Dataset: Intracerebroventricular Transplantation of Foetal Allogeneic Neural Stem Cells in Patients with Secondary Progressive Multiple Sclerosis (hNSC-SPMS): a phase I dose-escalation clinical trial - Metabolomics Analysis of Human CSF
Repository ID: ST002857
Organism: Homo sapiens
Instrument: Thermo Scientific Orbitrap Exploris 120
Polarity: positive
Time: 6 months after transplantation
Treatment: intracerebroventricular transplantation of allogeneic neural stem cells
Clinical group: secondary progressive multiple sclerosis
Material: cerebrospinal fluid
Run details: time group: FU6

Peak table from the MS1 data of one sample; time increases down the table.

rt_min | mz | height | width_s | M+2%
2.15 | 192.1383 | 2.6e5 | 1 | -
2.15 | 113.0711 | 2.4e5 | 1 | -
2.15 | 105.9537 | 1.3e5 | 4 | -
2.15 | 783.1864 | 1.3e5 | 4 | -
2.16 | 489.0713 | 5.7e5 | 2 | 18
2.16 | 431.0680 | 2.8e5 | 2 | 25
2.16 | 449.0787 | 8.5e4 | 3 | -
2.16 | 350.3417 | 6.2e4 | 3 | -
2.16 | 181.1223 | 5.3e4 | 3 | -
2.16 | 391.3327 | 5.1e4 | 2 | -
2.16 | 125.0962 | 4.5e4 | 1 | -
2.16 | 103.9555 | 3.0e5 | 4 | -
2.16 | 211.1304 | 1.1e5 | 1 | -
2.16 | 406.8397 | 8.6e4 | 5 | -
2.16 | 397.8346 | 8.4e4 | 4 | -
2.16 | 410.2596 | 6.2e4 | 2 | -
2.16 | 243.1955 | 5.9e4 | 4 | -
2.16 | 800.5831 | 4.8e4 | 2 | -
2.16 | 358.3048 | 4.6e4 | 2 | -
2.16 | 225.1485 | 7.1e5 | 1 | -
2.16 | 299.1829 | 2.8e5 | 4 | -
2.16 | 776.2328 | 2.4e5 | 8 | -
2.16 | 165.1386 | 1.9e5 | 2 | -
2.16 | 124.0871 | 1.7e5 | 2 | -
2.16 | 87.0918 | 1.2e5 | 2 | -
2.16 | 90.0085 | 1.2e5 | 2 | -
2.16 | 393.3303 | 8.5e4 | 5 | -
2.16 | 384.8266 | 6.8e4 | 5 | -
2.16 | 366.3067 | 6.8e4 | 4 | -
2.17 | 311.1854 | 5.8e5 | 1 | -
2.17 | 110.5219 | 5.8e5 | 8 | -
2.17 | 176.1070 | 5.0e5 | 1 | -
2.17 | 327.0082 | 4.5e5 | 1 | -
2.17 | 109.0226 | 4.2e5 | 3 | -
2.17 | 329.0052 | 3.9e5 | 1 | -
2.17 | 99.0137 | 2.3e5 | 2 | -
2.17 | 97.5145 | 1.7e5 | 4 | -
2.17 | 771.5769 | 1.3e5 | 8 | -
2.17 | 808.0768 | 9.2e4 | 3 | -
2.17 | 359.0286 | 6.7e4 | 2 | -
2.17 | 795.5750 | 2.7e5 | 3 | -
2.17 | 357.3014 | 2.3e5 | 3 | -
2.17 | 783.0692 | 2.0e5 | 3 | -
2.17 | 784.5832 | 2.0e5 | 1 | -
2.17 | 782.1887 | 1.8e5 | 4 | -
2.17 | 496.3400 | 1.3e5 | 2 | -
2.17 | 809.0842 | 1.2e5 | 4 | -
2.17 | 785.1469 | 9.2e4 | 2 | 38
2.17 | 709.1487 | 7.7e4 | 3 | -
2.17 | 786.0909 | 7.1e4 | 3 | -
2.17 | 821.5897 | 6.5e4 | 3 | -
2.17 | 421.7660 | 6.2e4 | 2 | -
2.17 | 813.0874 | 5.8e4 | 1 | -
2.17 | 799.5774 | 5.7e4 | 3 | -
2.17 | 163.9905 | 5.4e4 | 8 | -
2.17 | 518.3221 | 5.2e4 | 1 | -
2.17 | 167.9985 | 4.5e4 | 3 | -
2.18 | 209.1536 | 4.4e5 | 1 | -
2.18 | 780.1915 | 1.4e5 | 2 | -
2.18 | 704.1935 | 1.2e5 | 4 | 45
2.18 | 484.1161 | 6.3e4 | 2 | -
2.18 | 669.1564 | 6.2e4 | 5 | -
2.18 | 229.0682 | 5.4e4 | 1 | -
2.18 | 379.3144 | 5.0e4 | 2 | -
2.18 | 711.1470 | 4.8e4 | 2 | -
2.18 | 241.1799 | 4.4e4 | 4 | -
2.19 | 299.1490 | 7.4e5 | 1 | -
2.19 | 505.1813 | 7.0e5 | 2 | -
2.19 | 119.0859 | 6.6e5 | 1 | -
2.19 | 165.0758 | 4.5e5 | 1 | -
2.19 | 276.0956 | 4.3e5 | 1 | -
2.19 | 135.0805 | 4.2e5 | 1 | -
2.19 | 867.3719 | 4.0e5 | 1 | -
2.19 | 494.2540 | 2.2e5 | 1 | -
2.19 | 374.0793 | 2.1e5 | 1 | -
2.19 | 256.5825 | 2.0e5 | 1 | -
2.19 | 446.2538 | 1.7e5 | 1 | -
2.19 | 375.0771 | 1.5e5 | 1 | -
2.19 | 473.2648 | 1.4e5 | 1 | -
2.19 | 483.2491 | 1.4e5 | 1 | -
2.19 | 502.2799 | 1.0e5 | 1 | -
2.19 | 254.5847 | 8.0e4 | 1 | -
2.19 | 487.2802 | 5.9e4 | 1 | -
2.19 | 670.1573 | 4.6e4 | 3 | -
2.20 | 356.0691 | 5.6e5 | 1 | -
2.20 | 357.0668 | 4.3e5 | 1 | -
2.20 | 391.0916 | 2.9e5 | 1 | -
2.20 | 266.1388 | 2.4e5 | 1 | -
2.20 | 223.0088 | 2.4e5 | 1 | -
2.20 | 515.1365 | 1.9e5 | 1 | -
2.20 | 243.5219 | 1.6e5 | 1 | -
2.20 | 151.1117 | 1.3e5 | 1 | -
2.20 | 554.2727 | 1.2e5 | 1 | -
2.20 | 445.0109 | 1.1e5 | 2 | -
2.20 | 299.0617 | 9.9e4 | 2 | -
2.20 | 615.8605 | 8.8e4 | 1 | -
2.20 | 211.1692 | 8.4e4 | 1 | -
2.20 | 398.8423 | 7.6e4 | 5 | -
2.20 | 257.5801 | 6.3e4 | 1 | -
2.20 | 641.1560 | 6.3e4 | 1 | -
